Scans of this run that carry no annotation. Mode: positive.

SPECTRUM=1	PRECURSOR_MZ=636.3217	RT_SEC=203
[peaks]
#1 [203.102, 100]
#2 [155.081, 20]
#3 [185.091, 17]
#4 [127.086, 16]
#5 [318.129, 12]
#6 [204.105, 12]
#7 [235.118, 10]
#8 [110.070, 9]
#9 [340.158, 9]
#10 [283.141, 9]
//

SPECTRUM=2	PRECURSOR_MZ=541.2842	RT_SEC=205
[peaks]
#1 [238.098, 100]
#2 [143.119, 50]
#3 [129.104, 47]
#4 [110.072, 46]
#5 [256.111, 45]
#6 [239.098, 33]
#7 [240.094, 33]
#8 [136.075, 31]
#9 [212.100, 28]
#10 [201.124, 27]
//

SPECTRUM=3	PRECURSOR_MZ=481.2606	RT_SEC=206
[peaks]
#1 [481.260, 100]
#2 [110.070, 14]
#3 [171.149, 10]
#4 [257.123, 7]
#5 [129.101, 7]
#6 [275.124, 6]
#7 [266.158, 6]
#8 [254.138, 6]
#9 [156.076, 5]
#10 [228.135, 5]
//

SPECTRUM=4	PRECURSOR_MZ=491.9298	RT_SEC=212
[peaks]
#1 [244.165, 100]
#2 [129.101, 90]
#3 [414.233, 50]
#4 [147.111, 38]
#5 [226.153, 31]
#6 [187.107, 27]
#7 [183.151, 24]
#8 [272.087, 24]
#9 [396.220, 22]
#10 [245.165, 22]
//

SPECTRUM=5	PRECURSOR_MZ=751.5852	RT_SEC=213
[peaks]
#1 [187.143, 100]
#2 [215.137, 20]
#3 [244.166, 20]
#4 [129.101, 19]
#5 [301.187, 17]
#6 [156.010, 15]
#7 [188.146, 14]
#8 [143.119, 14]
#9 [147.113, 13]
#10 [110.069, 13]
//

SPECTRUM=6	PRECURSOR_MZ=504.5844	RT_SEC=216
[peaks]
#1 [129.102, 100]
#2 [219.080, 48]
#3 [147.112, 35]
#4 [104.054, 33]
#5 [424.220, 29]
#6 [102.055, 24]
#7 [226.116, 23]
#8 [227.067, 22]
#9 [136.075, 22]
#10 [130.085, 19]
//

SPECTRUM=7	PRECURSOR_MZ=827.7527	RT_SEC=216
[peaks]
#1 [129.102, 100]
#2 [226.118, 28]
#3 [240.134, 19]
#4 [244.129, 19]
#5 [213.086, 15]
#6 [183.148, 10]
#7 [313.186, 9]
#8 [217.081, 9]
#9 [187.070, 8]
#10 [344.127, 8]
//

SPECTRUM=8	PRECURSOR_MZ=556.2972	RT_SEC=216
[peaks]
#1 [203.103, 100]
#2 [129.102, 64]
#3 [231.125, 39]
#4 [147.076, 32]
#5 [213.084, 31]
#6 [130.050, 31]
#7 [173.088, 27]
#8 [216.099, 26]
#9 [197.126, 23]
#10 [241.076, 22]
//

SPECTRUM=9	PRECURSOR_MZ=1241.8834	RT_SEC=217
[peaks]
#1 [129.103, 100]
#2 [1241.879, 86]
#3 [244.128, 54]
#4 [226.118, 46]
#5 [355.161, 23]
#6 [585.254, 13]
#7 [373.174, 12]
#8 [993.521, 10]
#9 [491.211, 10]
#10 [1101.926, 9]
//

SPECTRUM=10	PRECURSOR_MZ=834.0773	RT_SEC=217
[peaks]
#1 [129.102, 100]
#2 [226.118, 36]
#3 [244.128, 26]
#4 [213.087, 25]
#5 [240.135, 18]
#6 [544.208, 13]
#7 [185.092, 12]
#8 [183.147, 12]
#9 [209.093, 12]
#10 [130.106, 11]
//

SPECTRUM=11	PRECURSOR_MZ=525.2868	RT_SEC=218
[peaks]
#1 [525.287, 100]
#2 [129.102, 14]
#3 [110.070, 9]
#4 [244.136, 7]
#5 [185.127, 7]
#6 [258.153, 7]
#7 [358.984, 7]
#8 [430.237, 6]
#9 [102.055, 6]
#10 [169.137, 6]
//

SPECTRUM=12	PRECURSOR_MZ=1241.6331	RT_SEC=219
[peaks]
#1 [129.101, 100]
#2 [1241.632, 85]
#3 [244.128, 44]
#4 [226.118, 27]
#5 [355.158, 25]
#6 [213.087, 19]
#7 [373.170, 18]
#8 [369.178, 15]
#9 [313.152, 14]
#10 [1237.635, 14]
//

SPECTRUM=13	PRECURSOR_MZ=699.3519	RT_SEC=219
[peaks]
#1 [129.102, 100]
#2 [316.111, 81]
#3 [227.066, 76]
#4 [288.117, 61]
#5 [259.090, 45]
#6 [189.086, 42]
#7 [258.107, 42]
#8 [187.072, 42]
#9 [386.241, 41]
#10 [159.074, 34]
//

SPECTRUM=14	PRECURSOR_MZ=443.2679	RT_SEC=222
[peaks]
#1 [129.103, 100]
#2 [110.072, 83]
#3 [173.127, 53]
#4 [143.117, 51]
#5 [140.070, 44]
#6 [120.080, 43]
#7 [311.170, 40]
#8 [195.085, 38]
#9 [136.075, 36]
#10 [262.141, 35]
//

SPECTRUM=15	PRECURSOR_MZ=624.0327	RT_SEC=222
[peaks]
#1 [622.029, 100]
#2 [540.005, 12]
#3 [477.988, 4]
#4 [558.016, 4]
#5 [393.970, 3]
#6 [455.986, 3]
#7 [475.992, 2]
#8 [624.033, 2]
//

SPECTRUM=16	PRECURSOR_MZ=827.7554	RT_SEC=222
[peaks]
#1 [129.102, 100]
#2 [226.117, 32]
#3 [240.132, 23]
#4 [213.085, 21]
#5 [244.128, 16]
#6 [130.104, 14]
#7 [183.146, 14]
#8 [216.133, 11]
#9 [230.111, 10]
#10 [187.070, 10]
//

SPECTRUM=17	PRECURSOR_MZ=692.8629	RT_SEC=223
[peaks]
#1 [203.102, 100]
#2 [318.126, 25]
#3 [283.138, 24]
#4 [226.118, 21]
#5 [204.105, 20]
#6 [110.069, 19]
#7 [364.198, 17]
#8 [115.086, 16]
#9 [185.091, 15]
#10 [235.117, 15]
//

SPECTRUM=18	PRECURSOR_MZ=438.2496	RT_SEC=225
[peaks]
#1 [110.072, 100]
#2 [129.100, 81]
#3 [171.111, 55]
#4 [171.150, 52]
#5 [136.076, 51]
#6 [299.170, 43]
#7 [200.140, 40]
#8 [266.158, 36]
#9 [181.108, 34]
#10 [143.117, 30]
//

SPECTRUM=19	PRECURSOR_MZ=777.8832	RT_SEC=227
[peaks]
#1 [316.114, 100]
#2 [245.076, 83]
#3 [227.066, 74]
#4 [133.059, 61]
#5 [387.148, 55]
#6 [129.101, 51]
#7 [288.117, 40]
#8 [199.070, 28]
#9 [173.092, 28]
#10 [244.090, 27]
//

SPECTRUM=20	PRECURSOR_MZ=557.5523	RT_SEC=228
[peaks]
#1 [169.132, 100]
#2 [129.101, 100]
#3 [516.257, 89]
#4 [234.142, 66]
#5 [419.256, 62]
#6 [155.082, 61]
#7 [197.127, 58]
#8 [186.124, 41]
#9 [401.231, 40]
#10 [254.155, 37]
//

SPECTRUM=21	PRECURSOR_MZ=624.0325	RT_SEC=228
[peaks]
#1 [622.029, 100]
#2 [540.005, 11]
#3 [477.988, 5]
#4 [558.015, 4]
#5 [455.985, 4]
#6 [393.969, 3]
#7 [475.993, 3]
#8 [415.972, 2]
//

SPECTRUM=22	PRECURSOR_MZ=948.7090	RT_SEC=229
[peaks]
#1 [316.113, 100]
#2 [387.150, 73]
#3 [227.066, 29]
#4 [245.076, 27]
#5 [288.117, 27]
#6 [317.120, 19]
#7 [486.219, 17]
#8 [301.148, 17]
#9 [129.103, 13]
#10 [388.153, 13]
//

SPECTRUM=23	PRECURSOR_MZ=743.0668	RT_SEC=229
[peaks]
#1 [129.102, 100]
#2 [136.075, 38]
#3 [715.355, 38]
#4 [385.199, 37]
#5 [141.103, 32]
#6 [489.786, 29]
#7 [130.048, 28]
#8 [187.070, 27]
#9 [258.110, 27]
#10 [159.081, 27]
//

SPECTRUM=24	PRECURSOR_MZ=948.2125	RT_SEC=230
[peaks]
#1 [316.113, 100]
#2 [387.150, 51]
#3 [227.065, 37]
#4 [245.074, 32]
#5 [288.119, 19]
#6 [301.150, 14]
#7 [187.070, 14]
#8 [486.218, 11]
#9 [129.101, 10]
#10 [317.114, 9]
//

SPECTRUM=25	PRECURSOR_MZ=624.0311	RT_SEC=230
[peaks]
#1 [622.029, 100]
#2 [540.005, 12]
#3 [477.988, 6]
#4 [558.014, 5]
#5 [393.970, 4]
#6 [475.991, 4]
#7 [624.032, 3]
#8 [455.985, 2]
#9 [413.975, 2]
#10 [331.953, 2]
//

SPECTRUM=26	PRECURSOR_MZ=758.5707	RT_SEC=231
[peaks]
#1 [227.066, 100]
#2 [316.112, 99]
#3 [245.076, 67]
#4 [387.149, 50]
#5 [133.060, 47]
#6 [129.103, 43]
#7 [187.070, 41]
#8 [288.117, 41]
#9 [286.103, 29]
#10 [388.151, 27]
//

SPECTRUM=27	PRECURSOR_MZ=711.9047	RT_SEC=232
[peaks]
#1 [129.101, 100]
#2 [213.087, 25]
#3 [110.072, 23]
#4 [244.131, 19]
#5 [476.253, 15]
#6 [240.134, 15]
#7 [297.156, 15]
#8 [249.127, 14]
#9 [217.083, 14]
#10 [226.120, 14]
//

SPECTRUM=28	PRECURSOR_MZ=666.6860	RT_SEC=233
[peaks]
#1 [622.028, 100]
#2 [254.149, 37]
#3 [155.080, 29]
#4 [189.085, 25]
#5 [353.216, 23]
#6 [129.103, 17]
#7 [217.080, 15]
#8 [581.327, 14]
#9 [623.033, 12]
#10 [154.049, 12]
//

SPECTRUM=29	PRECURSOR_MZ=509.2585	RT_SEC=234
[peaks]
#1 [129.101, 100]
#2 [173.127, 59]
#3 [226.154, 44]
#4 [120.080, 36]
#5 [110.069, 36]
#6 [127.087, 25]
#7 [125.109, 24]
#8 [169.096, 23]
#9 [101.070, 22]
#10 [244.167, 21]
//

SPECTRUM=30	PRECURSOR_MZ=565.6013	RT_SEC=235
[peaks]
#1 [129.102, 100]
#2 [240.130, 50]
#3 [226.119, 39]
#4 [120.080, 39]
#5 [244.130, 32]
#6 [213.086, 31]
#7 [344.126, 28]
#8 [262.144, 25]
#9 [258.143, 22]
#10 [152.057, 20]
//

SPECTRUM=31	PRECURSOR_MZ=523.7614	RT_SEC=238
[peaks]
#1 [226.156, 100]
#2 [129.102, 96]
#3 [343.232, 73]
#4 [246.180, 41]
#5 [104.053, 36]
#6 [284.125, 34]
#7 [219.076, 33]
#8 [136.075, 29]
#9 [270.138, 28]
#10 [127.050, 27]
//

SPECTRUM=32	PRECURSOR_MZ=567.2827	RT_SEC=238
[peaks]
#1 [136.075, 100]
#2 [215.137, 49]
#3 [129.100, 36]
#4 [130.086, 32]
#5 [110.072, 22]
#6 [229.152, 20]
#7 [130.104, 19]
#8 [137.084, 19]
#9 [127.091, 18]
#10 [172.111, 17]
//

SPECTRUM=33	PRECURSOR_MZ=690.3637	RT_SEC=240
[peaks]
#1 [254.150, 100]
#2 [155.081, 94]
#3 [189.087, 92]
#4 [129.103, 74]
#5 [353.217, 73]
#6 [325.222, 66]
#7 [217.136, 65]
#8 [218.149, 60]
#9 [217.081, 54]
#10 [199.142, 47]
//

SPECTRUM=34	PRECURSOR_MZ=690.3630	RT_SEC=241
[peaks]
#1 [254.149, 100]
#2 [155.081, 90]
#3 [129.102, 76]
#4 [229.153, 66]
#5 [353.215, 58]
#6 [325.222, 51]
#7 [159.089, 51]
#8 [189.086, 51]
#9 [110.072, 50]
#10 [217.078, 50]
//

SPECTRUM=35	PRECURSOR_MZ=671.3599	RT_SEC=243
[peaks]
#1 [129.101, 100]
#2 [204.133, 86]
#3 [516.257, 84]
#4 [457.275, 74]
#5 [587.295, 72]
#6 [427.259, 67]
#7 [284.158, 65]
#8 [228.134, 65]
#9 [266.150, 54]
#10 [294.149, 48]
//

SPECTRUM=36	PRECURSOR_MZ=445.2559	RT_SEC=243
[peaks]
#1 [143.081, 100]
#2 [129.101, 51]
#3 [110.071, 49]
#4 [187.106, 45]
#5 [226.155, 41]
#6 [185.092, 37]
#7 [251.151, 35]
#8 [191.086, 34]
#9 [173.128, 29]
#10 [427.184, 29]
//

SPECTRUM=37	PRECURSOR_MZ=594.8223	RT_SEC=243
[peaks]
#1 [200.137, 100]
#2 [129.103, 66]
#3 [110.072, 59]
#4 [213.087, 53]
#5 [173.126, 48]
#6 [201.121, 44]
#7 [120.083, 40]
#8 [191.085, 34]
#9 [251.148, 32]
#10 [223.152, 31]
//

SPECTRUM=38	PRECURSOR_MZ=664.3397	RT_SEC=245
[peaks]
#1 [622.027, 100]
#2 [623.034, 13]
#3 [185.089, 12]
#4 [129.105, 12]
#5 [602.025, 10]
#6 [325.195, 10]
#7 [216.132, 10]
#8 [413.976, 10]
#9 [101.068, 10]
#10 [169.097, 10]
//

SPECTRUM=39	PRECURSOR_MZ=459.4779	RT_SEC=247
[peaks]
#1 [110.071, 100]
#2 [136.075, 84]
#3 [237.122, 53]
#4 [120.080, 49]
#5 [235.118, 42]
#6 [166.062, 22]
#7 [130.086, 19]
#8 [192.102, 18]
#9 [207.124, 15]
#10 [147.112, 14]
//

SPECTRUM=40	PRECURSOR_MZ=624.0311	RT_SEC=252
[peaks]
#1 [622.029, 100]
#2 [540.004, 11]
#3 [477.988, 5]
#4 [558.015, 4]
#5 [393.969, 4]
#6 [475.993, 4]
#7 [455.986, 3]
#8 [624.033, 3]
#9 [541.008, 2]
//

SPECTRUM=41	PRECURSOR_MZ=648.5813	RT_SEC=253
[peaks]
#1 [185.129, 100]
#2 [157.132, 95]
#3 [129.101, 43]
#4 [120.081, 39]
#5 [188.069, 38]
#6 [159.088, 36]
#7 [183.148, 31]
#8 [479.714, 30]
#9 [213.086, 29]
#10 [493.720, 26]
//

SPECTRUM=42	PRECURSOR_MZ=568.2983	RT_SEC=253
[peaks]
#1 [136.074, 100]
#2 [226.155, 28]
#3 [221.093, 25]
#4 [173.127, 23]
#5 [201.119, 21]
#6 [129.102, 21]
#7 [104.053, 17]
#8 [471.325, 17]
#9 [278.116, 17]
#10 [254.159, 17]
//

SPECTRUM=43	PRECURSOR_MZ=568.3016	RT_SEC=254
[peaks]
#1 [136.075, 100]
#2 [129.102, 52]
#3 [187.106, 41]
#4 [471.332, 36]
#5 [226.154, 33]
#6 [191.083, 30]
#7 [120.079, 29]
#8 [143.117, 28]
#9 [217.080, 24]
#10 [155.081, 23]
//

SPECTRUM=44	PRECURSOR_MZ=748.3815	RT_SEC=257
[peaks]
#1 [203.102, 100]
#2 [396.224, 14]
#3 [318.129, 13]
#4 [226.118, 12]
#5 [564.277, 12]
#6 [283.140, 10]
#7 [172.108, 9]
#8 [204.105, 9]
#9 [185.091, 9]
#10 [507.256, 7]
//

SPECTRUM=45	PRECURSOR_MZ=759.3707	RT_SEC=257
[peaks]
#1 [203.102, 100]
#2 [658.322, 24]
#3 [759.369, 23]
#4 [445.218, 20]
#5 [459.213, 19]
#6 [658.821, 17]
#7 [459.716, 16]
#8 [411.147, 14]
#9 [318.128, 12]
#10 [586.258, 12]
//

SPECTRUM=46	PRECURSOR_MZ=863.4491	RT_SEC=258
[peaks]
#1 [201.121, 100]
#2 [173.127, 97]
#3 [272.162, 77]
#4 [373.205, 39]
#5 [325.186, 38]
#6 [453.244, 36]
#7 [183.148, 34]
#8 [129.099, 32]
#9 [243.111, 28]
#10 [259.093, 25]
//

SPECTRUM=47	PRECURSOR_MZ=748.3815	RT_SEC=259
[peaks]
#1 [203.102, 100]
#2 [564.276, 14]
#3 [318.128, 14]
#4 [283.140, 14]
#5 [396.223, 13]
#6 [185.092, 11]
#7 [226.118, 11]
#8 [172.108, 11]
#9 [155.081, 9]
#10 [204.105, 8]
//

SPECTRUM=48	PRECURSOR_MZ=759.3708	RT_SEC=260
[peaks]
#1 [203.101, 100]
#2 [459.216, 50]
#3 [759.371, 26]
#4 [658.826, 25]
#5 [658.323, 24]
#6 [515.763, 21]
#7 [445.718, 19]
#8 [396.221, 18]
#9 [564.277, 17]
#10 [225.085, 17]
//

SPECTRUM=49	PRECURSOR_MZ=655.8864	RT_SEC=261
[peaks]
#1 [383.193, 100]
#2 [129.101, 73]
#3 [294.143, 71]
#4 [655.880, 71]
#5 [312.154, 50]
#6 [262.140, 35]
#7 [120.080, 35]
#8 [414.235, 34]
#9 [242.187, 31]
#10 [199.107, 28]
//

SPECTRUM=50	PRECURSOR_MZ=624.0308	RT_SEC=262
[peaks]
#1 [622.029, 100]
#2 [540.005, 12]
#3 [477.988, 5]
#4 [558.015, 4]
#5 [393.971, 3]
#6 [475.992, 2]
#7 [455.987, 2]
#8 [624.033, 2]
//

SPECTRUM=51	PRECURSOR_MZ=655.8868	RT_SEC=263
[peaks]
#1 [129.102, 100]
#2 [110.072, 45]
#3 [226.154, 36]
#4 [136.074, 34]
#5 [141.100, 32]
#6 [127.088, 25]
#7 [326.168, 24]
#8 [211.141, 23]
#9 [244.134, 23]
#10 [312.156, 23]
//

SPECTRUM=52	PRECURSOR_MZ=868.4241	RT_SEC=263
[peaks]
#1 [129.103, 100]
#2 [231.122, 72]
#3 [422.130, 62]
#4 [110.070, 57]
#5 [847.985, 51]
#6 [412.148, 48]
#7 [227.067, 46]
#8 [204.085, 46]
#9 [199.074, 45]
#10 [440.145, 42]
//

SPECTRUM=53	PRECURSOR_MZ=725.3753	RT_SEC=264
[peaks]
#1 [129.103, 100]
#2 [200.141, 54]
#3 [136.076, 52]
#4 [212.101, 45]
#5 [110.073, 42]
#6 [130.047, 39]
#7 [227.103, 39]
#8 [243.104, 37]
#9 [226.118, 33]
#10 [167.116, 33]
//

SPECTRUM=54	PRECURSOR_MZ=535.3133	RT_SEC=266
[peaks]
#1 [129.102, 100]
#2 [120.080, 52]
#3 [201.120, 39]
#4 [110.070, 36]
#5 [226.156, 36]
#6 [152.054, 30]
#7 [213.085, 30]
#8 [173.127, 29]
#9 [186.125, 28]
#10 [211.153, 24]
//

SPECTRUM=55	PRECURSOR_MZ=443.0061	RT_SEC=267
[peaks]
#1 [201.123, 100]
#2 [143.081, 65]
#3 [213.087, 60]
#4 [129.101, 53]
#5 [226.153, 39]
#6 [147.111, 26]
#7 [229.115, 25]
#8 [104.052, 21]
#9 [184.100, 21]
#10 [185.092, 21]
//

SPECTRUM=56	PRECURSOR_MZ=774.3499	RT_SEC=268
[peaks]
#1 [388.097, 100]
#2 [231.062, 60]
#3 [501.181, 59]
#4 [473.187, 49]
#5 [273.071, 39]
#6 [572.218, 26]
#7 [389.104, 23]
#8 [370.090, 21]
#9 [203.064, 17]
#10 [502.186, 16]
//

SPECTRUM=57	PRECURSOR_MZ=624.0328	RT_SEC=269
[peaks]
#1 [622.029, 100]
#2 [540.005, 13]
#3 [477.989, 5]
#4 [558.015, 4]
#5 [393.968, 3]
#6 [455.985, 3]
#7 [475.992, 3]
#8 [415.971, 2]
#9 [624.032, 2]
#10 [413.975, 2]
//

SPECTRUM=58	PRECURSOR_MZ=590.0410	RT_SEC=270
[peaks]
#1 [284.137, 100]
#2 [129.101, 95]
#3 [156.077, 95]
#4 [159.089, 79]
#5 [110.072, 72]
#6 [225.098, 66]
#7 [275.127, 65]
#8 [240.098, 60]
#9 [155.082, 50]
#10 [293.131, 49]
//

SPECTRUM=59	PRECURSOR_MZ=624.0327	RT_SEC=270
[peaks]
#1 [622.029, 100]
#2 [540.005, 13]
#3 [477.989, 5]
#4 [558.014, 4]
#5 [393.969, 3]
#6 [475.992, 3]
#7 [413.975, 2]
#8 [455.985, 2]
//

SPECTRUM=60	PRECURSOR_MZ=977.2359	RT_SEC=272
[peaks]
#1 [246.120, 100]
#2 [129.102, 100]
#3 [274.118, 61]
#4 [605.276, 52]
#5 [552.766, 49]
#6 [156.077, 41]
#7 [627.311, 40]
#8 [809.390, 40]
#9 [275.124, 40]
#10 [284.138, 39]
//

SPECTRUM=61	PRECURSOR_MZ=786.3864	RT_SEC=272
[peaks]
#1 [110.072, 100]
#2 [129.103, 93]
#3 [156.075, 79]
#4 [130.064, 72]
#5 [136.075, 59]
#6 [225.098, 50]
#7 [101.072, 46]
#8 [129.069, 45]
#9 [284.138, 45]
#10 [213.087, 43]
//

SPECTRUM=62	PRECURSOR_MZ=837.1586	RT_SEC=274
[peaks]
#1 [216.096, 100]
#2 [156.076, 69]
#3 [213.085, 66]
#4 [110.072, 45]
#5 [284.125, 41]
#6 [344.154, 37]
#7 [183.150, 27]
#8 [188.104, 25]
#9 [129.102, 24]
#10 [316.160, 21]
//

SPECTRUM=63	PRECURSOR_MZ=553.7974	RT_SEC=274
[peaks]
#1 [129.102, 100]
#2 [110.070, 47]
#3 [213.087, 35]
#4 [217.132, 34]
#5 [241.128, 33]
#6 [104.052, 31]
#7 [159.092, 30]
#8 [136.063, 28]
#9 [155.079, 28]
#10 [312.156, 26]
//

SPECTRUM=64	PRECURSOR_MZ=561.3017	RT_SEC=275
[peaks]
#1 [188.070, 100]
#2 [237.133, 57]
#3 [129.102, 38]
#4 [205.095, 29]
#5 [166.061, 27]
#6 [110.071, 27]
#7 [226.155, 23]
#8 [350.218, 23]
#9 [159.089, 21]
#10 [451.265, 21]
//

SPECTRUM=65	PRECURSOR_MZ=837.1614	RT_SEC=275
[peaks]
#1 [216.097, 100]
#2 [156.075, 60]
#3 [110.071, 49]
#4 [129.101, 33]
#5 [185.089, 33]
#6 [159.092, 31]
#7 [345.160, 25]
#8 [237.135, 24]
#9 [212.102, 24]
#10 [405.208, 22]
//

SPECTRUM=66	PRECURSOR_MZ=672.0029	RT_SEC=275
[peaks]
#1 [110.070, 100]
#2 [216.096, 54]
#3 [156.075, 49]
#4 [344.152, 47]
#5 [185.092, 46]
#6 [213.086, 43]
#7 [129.102, 42]
#8 [627.345, 40]
#9 [627.285, 37]
#10 [159.087, 37]
//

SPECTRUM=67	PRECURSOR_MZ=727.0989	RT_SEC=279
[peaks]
#1 [129.102, 100]
#2 [674.362, 70]
#3 [110.070, 66]
#4 [173.130, 63]
#5 [213.089, 59]
#6 [201.119, 57]
#7 [120.080, 54]
#8 [283.140, 42]
#9 [226.119, 41]
#10 [329.175, 40]
//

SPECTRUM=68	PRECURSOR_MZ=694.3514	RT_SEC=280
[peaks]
#1 [129.103, 100]
#2 [110.070, 89]
#3 [283.179, 47]
#4 [240.132, 38]
#5 [436.231, 30]
#6 [226.154, 28]
#7 [215.096, 27]
#8 [155.081, 26]
#9 [176.118, 26]
#10 [171.108, 25]
//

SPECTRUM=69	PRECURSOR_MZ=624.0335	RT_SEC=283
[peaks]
#1 [622.029, 100]
#2 [540.005, 14]
#3 [477.988, 5]
#4 [558.016, 4]
#5 [393.970, 4]
#6 [475.993, 3]
#7 [624.034, 3]
#8 [455.987, 2]
#9 [331.953, 2]
//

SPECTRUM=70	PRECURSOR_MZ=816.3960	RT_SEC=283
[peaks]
#1 [216.097, 100]
#2 [430.142, 43]
#3 [344.157, 35]
#4 [110.070, 31]
#5 [156.077, 26]
#6 [284.128, 26]
#7 [213.086, 26]
#8 [181.062, 24]
#9 [605.275, 23]
#10 [543.228, 23]
//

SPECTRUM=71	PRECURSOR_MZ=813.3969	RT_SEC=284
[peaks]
#1 [216.097, 100]
#2 [344.155, 44]
#3 [213.087, 42]
#4 [605.279, 35]
#5 [110.071, 34]
#6 [284.131, 30]
#7 [156.077, 26]
#8 [217.099, 23]
#9 [199.072, 22]
#10 [275.125, 21]
//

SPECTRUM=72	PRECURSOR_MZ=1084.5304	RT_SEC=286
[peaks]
#1 [216.097, 100]
#2 [344.155, 82]
#3 [1084.527, 35]
#4 [105.066, 28]
#5 [605.277, 23]
#6 [181.059, 21]
#7 [627.272, 19]
#8 [217.100, 19]
#9 [101.070, 18]
#10 [233.124, 18]
//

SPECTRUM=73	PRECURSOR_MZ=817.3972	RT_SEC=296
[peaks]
#1 [216.097, 100]
#2 [344.157, 33]
#3 [284.137, 30]
#4 [110.070, 28]
#5 [156.077, 27]
#6 [136.076, 25]
#7 [213.087, 25]
#8 [605.278, 25]
#9 [129.102, 24]
#10 [275.122, 22]
//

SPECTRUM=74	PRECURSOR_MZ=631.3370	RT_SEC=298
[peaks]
#1 [129.102, 100]
#2 [213.088, 81]
#3 [159.089, 67]
#4 [120.080, 59]
#5 [171.111, 53]
#6 [237.135, 50]
#7 [223.154, 47]
#8 [187.106, 41]
#9 [226.117, 38]
#10 [226.152, 38]
//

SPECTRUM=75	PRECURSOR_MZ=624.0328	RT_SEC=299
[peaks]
#1 [622.029, 100]
#2 [540.004, 14]
#3 [477.987, 6]
#4 [558.016, 4]
#5 [393.969, 4]
#6 [455.987, 4]
#7 [475.992, 3]
#8 [624.032, 3]
#9 [541.008, 3]
#10 [331.953, 2]
//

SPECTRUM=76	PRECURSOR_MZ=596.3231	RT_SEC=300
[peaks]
#1 [201.122, 100]
#2 [129.102, 76]
#3 [213.086, 39]
#4 [152.055, 32]
#5 [120.081, 30]
#6 [177.114, 30]
#7 [202.123, 29]
#8 [229.116, 28]
#9 [157.100, 26]
#10 [110.069, 24]
//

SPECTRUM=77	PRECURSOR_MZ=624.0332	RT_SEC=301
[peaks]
#1 [622.029, 100]
#2 [540.006, 13]
#3 [477.987, 4]
#4 [558.016, 3]
#5 [475.993, 3]
#6 [393.970, 3]
#7 [455.986, 3]
#8 [624.032, 2]
#9 [413.976, 2]
//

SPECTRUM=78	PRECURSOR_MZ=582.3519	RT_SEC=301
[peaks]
#1 [424.199, 100]
#2 [284.139, 74]
#3 [266.114, 60]
#4 [256.143, 59]
#5 [425.202, 52]
#6 [452.195, 50]
#7 [183.074, 40]
#8 [133.085, 39]
#9 [110.073, 32]
#10 [130.064, 31]
//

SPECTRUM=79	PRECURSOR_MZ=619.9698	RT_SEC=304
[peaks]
#1 [201.123, 100]
#2 [540.005, 94]
#3 [229.118, 48]
#4 [477.988, 36]
#5 [558.015, 31]
#6 [284.139, 30]
#7 [256.144, 27]
#8 [156.077, 26]
#9 [393.969, 23]
#10 [475.991, 22]
//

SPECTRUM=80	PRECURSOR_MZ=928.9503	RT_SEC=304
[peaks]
#1 [358.161, 100]
#2 [229.117, 80]
#3 [928.954, 43]
#4 [201.123, 40]
#5 [693.831, 35]
#6 [694.334, 33]
#7 [156.075, 30]
#8 [284.137, 30]
#9 [359.171, 26]
#10 [397.218, 26]
//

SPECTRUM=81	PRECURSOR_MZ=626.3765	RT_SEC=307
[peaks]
#1 [623.030, 100]
#2 [624.033, 42]
#3 [541.006, 17]
#4 [133.085, 11]
#5 [559.018, 11]
#6 [110.071, 9]
#7 [455.982, 9]
#8 [415.968, 6]
#9 [129.101, 5]
#10 [394.975, 5]
//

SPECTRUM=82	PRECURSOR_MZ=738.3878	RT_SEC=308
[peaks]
#1 [129.102, 100]
#2 [226.153, 56]
#3 [155.081, 53]
#4 [245.077, 51]
#5 [110.072, 47]
#6 [120.080, 43]
#7 [127.086, 43]
#8 [211.143, 43]
#9 [328.155, 41]
#10 [240.136, 39]
//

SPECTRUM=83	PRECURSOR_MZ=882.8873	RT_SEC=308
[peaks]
#1 [388.097, 100]
#2 [643.254, 100]
#3 [501.184, 97]
#4 [572.218, 90]
#5 [129.102, 50]
#6 [231.062, 46]
#7 [756.343, 44]
#8 [438.182, 39]
#9 [250.121, 38]
#10 [502.180, 36]
//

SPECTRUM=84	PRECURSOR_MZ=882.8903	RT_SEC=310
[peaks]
#1 [388.097, 100]
#2 [501.179, 98]
#3 [572.221, 80]
#4 [643.253, 58]
#5 [473.183, 41]
#6 [573.220, 39]
#7 [502.185, 33]
#8 [129.101, 32]
#9 [231.063, 29]
#10 [273.069, 27]
//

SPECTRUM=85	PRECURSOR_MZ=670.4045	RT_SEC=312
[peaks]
#1 [622.030, 100]
#2 [133.086, 47]
#3 [129.102, 33]
#4 [187.105, 32]
#5 [102.064, 30]
#6 [159.093, 22]
#7 [185.090, 19]
#8 [110.072, 18]
#9 [258.153, 17]
#10 [201.123, 16]
//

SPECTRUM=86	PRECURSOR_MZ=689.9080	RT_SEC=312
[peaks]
#1 [177.111, 100]
#2 [166.089, 97]
#3 [213.084, 97]
#4 [144.076, 89]
#5 [129.102, 71]
#6 [133.085, 50]
#7 [187.106, 50]
#8 [221.140, 50]
#9 [159.095, 49]
#10 [110.071, 43]
//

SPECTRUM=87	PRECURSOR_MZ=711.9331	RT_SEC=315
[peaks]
#1 [129.104, 100]
#2 [177.114, 70]
#3 [110.073, 52]
#4 [166.094, 50]
#5 [188.109, 47]
#6 [144.079, 44]
#7 [133.087, 42]
#8 [136.078, 42]
#9 [213.089, 39]
#10 [183.117, 36]
//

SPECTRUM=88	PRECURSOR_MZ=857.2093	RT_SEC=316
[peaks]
#1 [260.118, 100]
#2 [129.108, 72]
#3 [187.152, 41]
#4 [373.207, 38]
#5 [215.149, 34]
#6 [401.183, 27]
#7 [149.081, 27]
#8 [201.132, 24]
#9 [243.146, 22]
#10 [725.962, 22]
//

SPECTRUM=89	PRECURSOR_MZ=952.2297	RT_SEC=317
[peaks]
#1 [260.117, 100]
#2 [129.108, 43]
#3 [373.204, 35]
#4 [215.149, 30]
#5 [187.151, 30]
#6 [300.131, 25]
#7 [201.131, 20]
#8 [149.081, 19]
#9 [261.170, 19]
#10 [243.146, 18]
//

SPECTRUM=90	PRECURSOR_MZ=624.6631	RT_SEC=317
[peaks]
#1 [622.058, 100]
#2 [623.060, 19]
#3 [540.030, 12]
#4 [478.011, 6]
#5 [558.041, 5]
#6 [476.013, 4]
#7 [393.988, 4]
#8 [456.008, 3]
#9 [415.989, 3]
//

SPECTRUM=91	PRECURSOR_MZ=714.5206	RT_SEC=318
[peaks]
#1 [129.111, 100]
#2 [260.122, 58]
#3 [187.156, 34]
#4 [136.084, 31]
#5 [186.136, 22]
#6 [149.084, 22]
#7 [215.153, 19]
#8 [104.059, 19]
#9 [120.088, 17]
#10 [110.079, 17]
//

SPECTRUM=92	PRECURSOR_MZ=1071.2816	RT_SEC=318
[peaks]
#1 [260.122, 100]
#2 [373.213, 37]
#3 [129.110, 32]
#4 [215.152, 29]
#5 [187.156, 26]
#6 [401.192, 22]
#7 [201.136, 21]
#8 [149.084, 20]
#9 [344.203, 18]
#10 [243.095, 17]
//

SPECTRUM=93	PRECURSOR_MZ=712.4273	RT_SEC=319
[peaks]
#1 [129.110, 100]
#2 [260.122, 69]
#3 [187.156, 39]
#4 [136.084, 38]
#5 [104.059, 21]
#6 [149.084, 21]
#7 [215.153, 20]
#8 [373.213, 20]
#9 [120.088, 19]
#10 [110.079, 18]
//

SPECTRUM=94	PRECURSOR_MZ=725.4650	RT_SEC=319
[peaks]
#1 [129.111, 100]
#2 [120.088, 56]
#3 [136.084, 50]
#4 [213.102, 42]
#5 [110.078, 41]
#6 [215.155, 34]
#7 [159.100, 31]
#8 [201.145, 31]
#9 [130.115, 26]
#10 [256.180, 26]
//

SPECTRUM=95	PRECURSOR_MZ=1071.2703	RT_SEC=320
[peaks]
#1 [260.120, 100]
#2 [187.154, 42]
#3 [373.209, 42]
#4 [129.110, 29]
#5 [201.135, 22]
#6 [104.059, 20]
#7 [215.150, 20]
#8 [300.134, 18]
#9 [149.083, 18]
#10 [261.122, 17]
//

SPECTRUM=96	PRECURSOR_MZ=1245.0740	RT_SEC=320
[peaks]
#1 [129.110, 100]
#2 [458.213, 84]
#3 [329.161, 67]
#4 [240.112, 65]
#5 [110.077, 47]
#6 [258.124, 47]
#7 [480.312, 44]
#8 [129.074, 35]
#9 [130.112, 28]
#10 [136.083, 26]
//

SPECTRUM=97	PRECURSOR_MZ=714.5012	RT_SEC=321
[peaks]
#1 [129.107, 100]
#2 [120.085, 45]
#3 [136.080, 28]
#4 [260.115, 27]
#5 [187.151, 22]
#6 [186.130, 21]
#7 [110.075, 18]
#8 [102.059, 18]
#9 [240.144, 18]
#10 [159.097, 17]
//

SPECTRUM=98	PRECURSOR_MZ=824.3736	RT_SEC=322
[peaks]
#1 [300.166, 100]
#2 [120.085, 68]
#3 [136.081, 62]
#4 [129.107, 62]
#5 [171.118, 62]
#6 [110.075, 48]
#7 [261.132, 41]
#8 [102.058, 40]
#9 [539.232, 36]
#10 [237.140, 36]
//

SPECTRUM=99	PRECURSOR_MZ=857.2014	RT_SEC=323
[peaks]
#1 [260.116, 100]
#2 [129.106, 94]
#3 [136.080, 47]
#4 [187.152, 45]
#5 [215.146, 44]
#6 [373.203, 36]
#7 [725.952, 29]
#8 [149.079, 27]
#9 [790.508, 23]
#10 [110.077, 23]
//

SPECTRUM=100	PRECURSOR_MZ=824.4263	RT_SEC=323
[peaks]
#1 [129.107, 100]
#2 [300.167, 89]
#3 [120.085, 87]
#4 [136.081, 70]
#5 [130.051, 43]
#6 [301.170, 41]
#7 [183.158, 35]
#8 [539.233, 35]
#9 [141.107, 35]
#10 [171.119, 34]
//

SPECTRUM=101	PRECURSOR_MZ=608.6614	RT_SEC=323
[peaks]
#1 [129.107, 100]
#2 [156.083, 100]
#3 [110.076, 85]
#4 [267.117, 54]
#5 [596.288, 40]
#6 [213.094, 32]
#7 [302.182, 30]
#8 [120.084, 27]
#9 [93.050, 26]
#10 [169.139, 25]
//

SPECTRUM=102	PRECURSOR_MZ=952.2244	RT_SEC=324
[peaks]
#1 [260.115, 100]
#2 [129.107, 61]
#3 [243.089, 29]
#4 [149.080, 29]
#5 [373.201, 28]
#6 [229.124, 27]
#7 [136.077, 25]
#8 [215.146, 25]
#9 [726.462, 24]
#10 [104.058, 23]
//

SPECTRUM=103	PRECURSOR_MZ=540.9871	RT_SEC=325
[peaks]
#1 [133.090, 100]
#2 [152.060, 51]
#3 [177.113, 46]
#4 [166.095, 42]
#5 [144.079, 40]
#6 [138.037, 28]
#7 [139.055, 27]
#8 [196.092, 27]
#9 [129.106, 25]
#10 [227.105, 23]
//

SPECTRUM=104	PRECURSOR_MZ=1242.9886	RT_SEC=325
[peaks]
#1 [465.138, 100]
#2 [536.175, 64]
#3 [305.105, 46]
#4 [431.150, 44]
#5 [485.243, 40]
#6 [408.116, 38]
#7 [104.055, 29]
#8 [292.084, 26]
#9 [339.172, 26]
#10 [466.142, 26]
//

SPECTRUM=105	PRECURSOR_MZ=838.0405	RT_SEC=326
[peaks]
#1 [136.075, 100]
#2 [129.101, 56]
#3 [159.091, 47]
#4 [169.133, 27]
#5 [130.065, 26]
#6 [110.071, 26]
#7 [186.123, 22]
#8 [312.156, 18]
#9 [173.128, 17]
#10 [251.104, 17]
//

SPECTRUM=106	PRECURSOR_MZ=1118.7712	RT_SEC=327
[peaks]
#1 [465.130, 100]
#2 [536.164, 95]
#3 [305.098, 94]
#4 [129.102, 93]
#5 [292.077, 81]
#6 [408.105, 56]
#7 [466.130, 53]
#8 [306.098, 51]
#9 [431.137, 50]
#10 [485.234, 50]
//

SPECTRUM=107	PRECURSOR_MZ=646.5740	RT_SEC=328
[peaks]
#1 [136.076, 100]
#2 [120.080, 79]
#3 [446.257, 52]
#4 [248.160, 43]
#5 [110.071, 41]
#6 [337.198, 30]
#7 [622.290, 29]
#8 [243.127, 23]
#9 [248.113, 22]
#10 [266.124, 22]
//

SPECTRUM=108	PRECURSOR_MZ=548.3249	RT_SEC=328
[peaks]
#1 [133.085, 100]
#2 [177.113, 41]
#3 [155.097, 31]
#4 [166.091, 31]
#5 [124.081, 30]
#6 [102.067, 25]
#7 [144.077, 17]
#8 [167.092, 17]
#9 [146.094, 16]
#10 [159.092, 15]
//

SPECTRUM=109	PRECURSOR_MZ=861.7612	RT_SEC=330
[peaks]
#1 [129.101, 100]
#2 [136.075, 79]
#3 [110.071, 62]
#4 [120.080, 55]
#5 [365.193, 51]
#6 [861.760, 50]
#7 [446.259, 48]
#8 [248.160, 44]
#9 [216.097, 40]
#10 [337.199, 39]
//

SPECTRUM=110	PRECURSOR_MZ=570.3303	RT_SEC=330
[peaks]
#1 [133.085, 100]
#2 [177.113, 90]
#3 [166.088, 47]
#4 [144.077, 38]
#5 [146.093, 35]
#6 [155.103, 24]
#7 [102.067, 23]
#8 [221.137, 22]
#9 [129.105, 20]
#10 [175.092, 20]
//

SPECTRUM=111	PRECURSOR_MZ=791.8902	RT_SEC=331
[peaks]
#1 [229.117, 100]
#2 [129.102, 100]
#3 [201.123, 71]
#4 [110.071, 68]
#5 [159.089, 67]
#6 [136.076, 58]
#7 [358.160, 58]
#8 [127.084, 40]
#9 [274.136, 38]
#10 [167.081, 36]
//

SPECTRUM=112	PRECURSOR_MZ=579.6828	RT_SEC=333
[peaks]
#1 [133.085, 100]
#2 [124.078, 40]
#3 [102.067, 34]
#4 [177.115, 34]
#5 [178.118, 21]
#6 [129.103, 17]
#7 [159.102, 16]
#8 [305.155, 15]
#9 [187.112, 11]
#10 [303.108, 11]
//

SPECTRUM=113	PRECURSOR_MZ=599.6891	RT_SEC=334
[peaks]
#1 [177.114, 100]
#2 [133.087, 56]
#3 [166.092, 49]
#4 [124.080, 44]
#5 [102.068, 37]
#6 [146.093, 37]
#7 [144.078, 35]
#8 [215.127, 30]
#9 [129.101, 29]
#10 [159.091, 26]
//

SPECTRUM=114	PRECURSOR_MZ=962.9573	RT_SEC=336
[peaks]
#1 [159.092, 100]
#2 [136.075, 95]
#3 [120.080, 81]
#4 [185.093, 61]
#5 [244.106, 56]
#6 [235.108, 50]
#7 [129.101, 49]
#8 [165.102, 43]
#9 [155.079, 41]
#10 [159.126, 35]
//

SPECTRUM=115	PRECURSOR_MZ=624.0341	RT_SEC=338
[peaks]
#1 [622.029, 100]
#2 [540.006, 11]
#3 [477.987, 5]
#4 [558.014, 4]
#5 [393.970, 3]
#6 [455.987, 3]
#7 [475.993, 2]
#8 [331.953, 2]
#9 [624.034, 2]
//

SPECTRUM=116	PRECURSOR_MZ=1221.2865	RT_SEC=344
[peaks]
#1 [245.113, 100]
#2 [246.113, 17]
#3 [129.100, 16]
#4 [254.157, 16]
#5 [344.191, 16]
#6 [301.124, 15]
#7 [622.023, 14]
#8 [204.081, 13]
#9 [201.120, 12]
#10 [138.055, 12]
//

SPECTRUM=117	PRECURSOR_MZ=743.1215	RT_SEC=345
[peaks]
#1 [129.102, 100]
#2 [120.082, 76]
#3 [159.091, 52]
#4 [173.127, 49]
#5 [136.074, 47]
#6 [110.073, 40]
#7 [181.097, 33]
#8 [213.089, 30]
#9 [199.105, 26]
#10 [167.082, 26]
//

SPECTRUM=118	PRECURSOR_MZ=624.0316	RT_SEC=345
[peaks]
#1 [622.029, 100]
#2 [540.005, 12]
#3 [477.988, 5]
#4 [393.970, 4]
#5 [558.016, 4]
#6 [475.992, 4]
#7 [455.986, 3]
#8 [415.971, 3]
#9 [624.032, 3]
#10 [541.007, 2]
//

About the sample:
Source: Homo sapiens
Mass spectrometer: maXis
Sample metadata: method: aqueous extract, maXis; material: gastrointestinal mucosal biopsy or stool
Study: Human dataset
